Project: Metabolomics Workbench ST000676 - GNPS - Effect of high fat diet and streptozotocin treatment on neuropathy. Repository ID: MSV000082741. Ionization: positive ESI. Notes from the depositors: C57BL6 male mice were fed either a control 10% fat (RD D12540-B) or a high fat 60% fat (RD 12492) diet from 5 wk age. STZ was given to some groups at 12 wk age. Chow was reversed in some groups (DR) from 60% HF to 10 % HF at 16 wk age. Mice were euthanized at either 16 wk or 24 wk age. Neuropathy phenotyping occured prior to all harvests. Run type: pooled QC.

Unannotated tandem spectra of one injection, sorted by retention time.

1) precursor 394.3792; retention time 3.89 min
59.0625 = 91.99; 149.0228 = 79.44; 150.0279 = 59.60; 151.0271 = 94.93; 152.0294 = 44.47; 167.0377 = 21.24; 169.0390 = 23.87; 170.0452 = 20.04; 377.3233 = 38.97; 394.3739 = 100.00

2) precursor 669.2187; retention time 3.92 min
59.0646 = 100.00; 279.0956 = 22.02; 565.0030 = 46.98; 606.9423 = 12.17

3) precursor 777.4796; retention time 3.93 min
219.1738 = 98.20; 630.3096 = 13.02; 648.3072 = 26.40; 648.3301 = 25.30; 648.3569 = 20.89; 686.3505 = 13.58; 704.3914 = 34.40; 704.4293 = 22.93; 742.4484 = 24.71; 777.4716 = 100.00

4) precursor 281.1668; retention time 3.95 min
121.0291 = 6.33; 123.0321 = 3.11; 149.0229 = 60.30; 150.0256 = 82.62; 151.0276 = 100.00; 206.0873 = 8.99; 207.0909 = 25.37

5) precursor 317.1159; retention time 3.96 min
59.0611 = 5.57; 197.0934 = 10.89; 256.9629 = 6.63; 271.1951 = 5.11; 282.2427 = 3.48; 317.1114 = 100.00

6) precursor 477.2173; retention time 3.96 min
117.0086 = 5.10; 147.0193 = 5.47; 165.0312 = 10.10; 183.0430 = 21.07; 229.0023 = 44.24; 379.1116 = 10.16; 417.1551 = 7.20; 417.1723 = 5.06; 435.1651 = 100.00; 477.2169 = 60.94

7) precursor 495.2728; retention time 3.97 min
301.1405 = 4.56; 413.2651 = 100.00; 477.2389 = 3.13; 495.2778 = 8.33

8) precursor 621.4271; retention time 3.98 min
59.0595 = 5.20; 59.0676 = 20.80; 272.9470 = 44.73; 491.3458 = 100.00; 526.2342 = 93.18; 538.2516 = 62.79

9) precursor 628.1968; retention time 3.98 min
223.0613 = 26.10; 281.0490 = 12.27; 341.0197 = 18.90; 355.0665 = 52.34; 371.1005 = 100.00; 445.1217 = 35.62; 611.1610 = 12.76; 611.3018 = 25.51; 611.3458 = 12.34; 628.1912 = 59.62

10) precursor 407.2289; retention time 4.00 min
87.0572 = 9.63; 109.0974 = 17.25; 129.0980 = 14.07; 136.9770 = 48.34; 159.1158 = 5.21; 164.9625 = 15.91; 182.9792 = 67.04; 407.2313 = 100.00

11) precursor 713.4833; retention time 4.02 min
163.1110 = 7.32; 219.1750 = 17.07; 416.1426 = 4.86; 435.3407 = 1.89; 472.1971 = 4.85; 472.2281 = 4.72; 528.2695 = 26.64; 584.3170 = 1.75; 584.3456 = 3.94; 713.4839 = 100.00

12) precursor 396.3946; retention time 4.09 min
59.0635 = 75.83; 118.0943 = 6.65; 205.1897 = 6.57; 295.1843 = 15.77; 335.9763 = 8.41; 338.3309 = 11.25; 379.3615 = 23.84; 396.3984 = 100.00

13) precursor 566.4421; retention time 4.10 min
369.3513 = 100.00; 394.4044 = 11.35; 566.4356 = 52.98

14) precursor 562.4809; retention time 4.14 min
284.3308 = 100.00; 562.4836 = 13.89

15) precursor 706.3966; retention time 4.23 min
88.1131 = 14.77; 184.0706 = 2.82; 302.1476 = 1.45; 316.1848 = 1.11; 428.2846 = 2.15; 521.2899 = 1.42; 619.3290 = 2.07; 646.2783 = 0.53; 706.4027 = 100.00

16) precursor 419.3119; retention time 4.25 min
71.0872 = 15.14; 85.0992 = 7.17; 127.1485 = 9.56; 149.0228 = 53.71; 275.1571 = 2.34; 293.1663 = 7.26; 293.1764 = 7.26; 402.3331 = 11.33; 419.3155 = 100.00

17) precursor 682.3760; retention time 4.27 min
88.1129 = 3.67; 119.0868 = 4.88; 237.1641 = 4.82; 307.1169 = 4.23; 411.1806 = 4.11; 441.1798 = 5.07; 531.2687 = 7.47; 641.2776 = 100.00; 665.3536 = 33.96; 682.3689 = 5.20

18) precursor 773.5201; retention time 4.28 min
184.0719 = 1.88; 413.2641 = 5.86; 413.2723 = 3.05; 756.6131 = 2.85; 773.5269 = 100.00

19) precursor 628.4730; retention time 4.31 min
119.0857 = 1.73; 177.0898 = 12.43; 350.3376 = 1.90; 415.2321 = 2.50; 453.3505 = 1.78; 569.3509 = 5.86; 569.3778 = 2.68; 611.4316 = 15.06; 611.4703 = 2.37; 628.4700 = 100.00

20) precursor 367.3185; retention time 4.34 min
88.0773 = 1.95; 88.1132 = 63.57; 89.0691 = 2.16; 89.1170 = 26.95; 280.1094 = 2.09; 296.2890 = 2.15; 322.3293 = 2.99; 367.3181 = 100.00

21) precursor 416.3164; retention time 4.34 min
135.0806 = 29.98; 191.1450 = 26.22; 193.1253 = 12.63; 247.1960 = 13.67; 287.1729 = 34.45; 343.2154 = 12.03; 343.2332 = 39.33; 399.2565 = 9.48; 399.3541 = 11.06; 416.3114 = 100.00

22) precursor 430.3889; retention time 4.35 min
156.1370 = 2.50; 174.1486 = 8.16; 297.2483 = 0.50; 297.2760 = 11.04; 395.3557 = 1.16; 412.3810 = 1.48; 412.3968 = 0.59; 413.3446 = 0.89; 413.3611 = 1.34; 430.3892 = 100.00

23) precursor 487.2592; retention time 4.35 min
83.0486 = 3.17; 88.1117 = 6.52; 97.0737 = 18.47; 171.1158 = 13.64; 353.1860 = 62.26; 487.2600 = 100.00

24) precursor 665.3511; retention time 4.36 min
59.0588 = 3.42; 119.0866 = 13.72; 133.0688 = 6.84; 237.1633 = 19.79; 237.1787 = 10.66; 279.1317 = 4.96; 279.1396 = 3.30; 429.1831 = 4.10; 429.2124 = 8.19; 665.3454 = 100.00

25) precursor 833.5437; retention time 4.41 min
219.1762 = 18.87; 542.2758 = 17.55; 686.3751 = 5.88; 704.3715 = 22.34; 704.3978 = 15.11; 760.4283 = 6.63; 760.4621 = 29.64; 816.4988 = 12.37; 816.5259 = 28.17; 833.5381 = 100.00

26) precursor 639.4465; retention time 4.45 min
219.1783 = 5.13; 301.1405 = 100.00; 302.1453 = 75.10; 360.3193 = 5.48; 361.3293 = 10.13; 622.2941 = 4.54; 622.3182 = 9.53

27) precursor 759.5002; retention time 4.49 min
177.1227 = 11.28; 184.0741 = 59.21; 185.0759 = 7.55; 219.1743 = 100.00; 422.3071 = 11.41; 497.3418 = 5.50; 701.4198 = 13.07; 742.4278 = 6.72; 742.4678 = 6.72; 759.4955 = 94.30

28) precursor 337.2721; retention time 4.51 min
59.0624 = 100.00; 135.1222 = 4.35; 216.9404 = 4.13; 268.2551 = 3.06; 303.3018 = 15.59; 303.3201 = 6.51; 321.3080 = 14.25; 321.3280 = 5.03; 337.2717 = 5.15

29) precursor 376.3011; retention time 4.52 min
57.0718 = 7.77; 88.1095 = 7.25; 256.9612 = 16.50; 267.2701 = 25.24; 315.9966 = 36.60; 341.2695 = 14.26; 341.3125 = 66.52; 359.3190 = 100.00

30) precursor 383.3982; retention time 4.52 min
81.0683 = 4.78; 135.1194 = 3.09; 157.0971 = 6.24; 301.1414 = 100.00; 338.3482 = 9.16; 339.0152 = 3.67

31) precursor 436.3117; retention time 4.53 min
98.9769 = 1.92; 149.0226 = 10.47; 275.1720 = 1.87; 374.2681 = 3.67; 376.2887 = 51.17; 391.2843 = 4.99; 419.1643 = 6.27; 419.3240 = 4.62; 436.3113 = 100.00

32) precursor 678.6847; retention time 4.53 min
304.3092 = 2.71; 321.3144 = 2.63; 322.3164 = 6.63; 323.3229 = 4.70; 338.3422 = 23.82; 339.3438 = 64.60; 340.3451 = 78.81; 341.0924 = 5.98; 341.3491 = 23.27; 678.6852 = 100.00

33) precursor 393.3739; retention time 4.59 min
109.1007 = 25.68; 149.0227 = 100.00; 150.0252 = 85.04; 151.0286 = 51.50; 167.0297 = 9.28; 168.0397 = 10.14; 169.0393 = 13.10; 280.1624 = 14.83; 281.1608 = 9.70; 393.3759 = 76.03

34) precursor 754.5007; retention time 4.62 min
338.3418 = 14.04; 417.1597 = 100.00; 754.4957 = 62.26

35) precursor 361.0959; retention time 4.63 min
105.0334 = 5.29; 131.0890 = 4.93; 163.0668 = 4.40; 223.0553 = 9.00; 279.1187 = 14.38; 301.1485 = 5.98; 305.0281 = 16.53; 305.0420 = 10.52; 305.1313 = 6.02; 361.0968 = 100.00

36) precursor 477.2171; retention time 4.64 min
215.1425 = 7.27; 223.0502 = 11.07; 243.1750 = 3.70; 271.2054 = 14.60; 279.1125 = 23.49; 305.0338 = 10.84; 335.1783 = 43.14; 361.0969 = 34.11; 417.1598 = 100.00; 477.2229 = 6.96

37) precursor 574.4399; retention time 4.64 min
102.1291 = 18.69; 149.0229 = 48.63; 205.0854 = 26.83; 279.1590 = 100.00; 417.2532 = 4.83; 434.1504 = 7.39; 473.2997 = 5.14; 473.3212 = 5.14; 557.3409 = 54.39; 574.4410 = 89.01

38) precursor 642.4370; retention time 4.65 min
119.0844 = 15.04; 385.2950 = 11.96; 505.3533 = 21.44; 512.1979 = 10.16; 513.1980 = 6.79; 569.2587 = 8.84; 624.3138 = 6.46; 625.3218 = 100.00; 625.4114 = 70.90; 642.4376 = 59.47

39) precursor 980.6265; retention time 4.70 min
621.3088 = 7.38; 638.3445 = 4.68; 643.2925 = 100.00; 950.4318 = 28.00; 950.9402 = 12.62; 980.6280 = 53.91

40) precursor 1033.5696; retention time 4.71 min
413.2671 = 29.44; 623.3073 = 2.60; 643.2911 = 66.46; 1033.5731 = 100.00

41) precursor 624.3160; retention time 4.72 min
281.1198 = 2.05; 336.1810 = 2.12; 455.1286 = 3.58; 456.1347 = 2.58; 510.1902 = 2.29; 511.1927 = 11.34; 512.1912 = 16.52; 567.2526 = 4.66; 568.2607 = 13.45; 624.3215 = 100.00

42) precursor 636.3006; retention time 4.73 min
509.1830 = 37.57; 565.2295 = 5.11; 565.2582 = 7.66; 621.3052 = 100.00

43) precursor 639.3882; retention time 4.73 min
335.1772 = 9.46; 336.1805 = 11.00; 453.1223 = 8.61; 454.1254 = 10.91; 509.1847 = 19.37; 510.1878 = 27.20; 565.2480 = 12.45; 566.2503 = 39.45; 621.3110 = 11.10; 622.3133 = 100.00

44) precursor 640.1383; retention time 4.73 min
336.1803 = 3.62; 454.1255 = 5.01; 455.1289 = 4.77; 509.1847 = 3.59; 510.1898 = 16.25; 511.1921 = 20.65; 566.2516 = 9.33; 567.2563 = 20.15; 622.3146 = 21.45; 623.3177 = 100.00

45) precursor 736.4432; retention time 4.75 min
74.0942 = 1.47; 116.1434 = 34.74; 184.0720 = 1.93; 547.4515 = 3.33; 547.4731 = 11.11; 551.4536 = 6.02; 621.3190 = 2.37; 622.3303 = 2.84; 623.3097 = 5.93; 736.4415 = 100.00

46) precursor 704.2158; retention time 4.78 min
355.0734 = 11.80; 356.0728 = 8.23; 357.0675 = 13.15; 371.1023 = 16.54; 373.1012 = 12.01; 431.0876 = 17.15; 447.1172 = 13.93; 643.2952 = 16.25; 644.2985 = 100.00; 704.2151 = 92.09

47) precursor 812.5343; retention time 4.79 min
184.0718 = 6.05; 337.2739 = 100.00; 339.2939 = 7.76; 359.2682 = 6.57; 361.2732 = 61.23; 623.5025 = 9.41; 627.5598 = 3.72; 725.3257 = 9.08; 777.5020 = 10.78; 795.5168 = 47.66

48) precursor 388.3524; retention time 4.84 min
105.0712 = 23.44; 111.0443 = 19.63; 122.0952 = 31.81; 129.0544 = 50.94; 147.0650 = 23.68; 241.1804 = 12.57; 241.1915 = 26.94; 371.2235 = 34.66; 371.2967 = 13.86; 371.3167 = 100.00

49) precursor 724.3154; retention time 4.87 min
102.1288 = 5.51; 103.1341 = 1.69; 279.1136 = 2.12; 335.1769 = 1.17; 565.2700 = 1.15; 621.3074 = 2.62; 622.3097 = 3.09; 623.3223 = 6.00; 683.2366 = 17.40; 724.3174 = 100.00

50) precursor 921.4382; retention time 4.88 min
301.1405 = 20.04; 643.2924 = 100.00; 921.4467 = 70.85

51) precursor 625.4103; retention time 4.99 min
105.0709 = 7.51; 119.0465 = 1.13; 119.0850 = 1.13; 512.2124 = 1.57; 519.3350 = 3.16; 519.3607 = 1.58; 527.3865 = 0.79; 625.4146 = 100.00

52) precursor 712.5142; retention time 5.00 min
59.0627 = 87.18; 88.1122 = 100.00; 88.1250 = 38.96; 434.3651 = 57.65; 630.4338 = 41.67

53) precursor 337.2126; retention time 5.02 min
59.0629 = 100.00; 254.1884 = 3.30; 279.0942 = 6.42; 337.2115 = 66.06

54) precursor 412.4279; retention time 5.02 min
59.0628 = 28.76; 297.2818 = 2.77; 324.3083 = 5.06; 324.3250 = 3.47; 363.3300 = 9.95; 377.2115 = 4.37; 394.3947 = 2.55; 395.3562 = 4.47; 395.3861 = 27.95; 412.4242 = 100.00

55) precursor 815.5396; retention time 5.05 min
219.1745 = 9.80; 363.2953 = 8.07; 364.3032 = 2.93; 658.3812 = 11.55; 683.5635 = 6.09; 686.3747 = 12.77; 686.3994 = 6.67; 701.5600 = 4.49; 798.5229 = 3.74; 815.5275 = 100.00

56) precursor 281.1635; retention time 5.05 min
121.0305 = 4.26; 123.0331 = 4.28; 149.0219 = 68.51; 150.0261 = 82.62; 151.0290 = 100.00; 206.0842 = 3.87; 207.0907 = 16.74

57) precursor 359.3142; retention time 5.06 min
109.1003 = 7.29; 301.1239 = 12.10; 301.1313 = 30.27; 341.3020 = 19.34; 342.0895 = 100.00; 342.1109 = 32.25; 359.3120 = 39.67

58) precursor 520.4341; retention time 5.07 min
88.1127 = 100.00; 102.1252 = 3.53; 240.2499 = 10.82; 363.1508 = 4.44; 391.2035 = 23.02; 460.0978 = 9.98; 503.2271 = 15.67; 503.3031 = 15.67; 503.3302 = 54.81

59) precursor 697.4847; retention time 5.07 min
59.0593 = 3.76; 514.4559 = 92.42; 637.3270 = 19.20; 638.4523 = 100.00; 638.5141 = 4.12

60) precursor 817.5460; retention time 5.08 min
163.1107 = 5.62; 219.1736 = 11.99; 470.2337 = 6.01; 526.2875 = 4.08; 576.2781 = 10.74; 632.3334 = 18.15; 688.3964 = 45.68; 744.4601 = 14.98; 800.5110 = 6.38; 817.5407 = 100.00
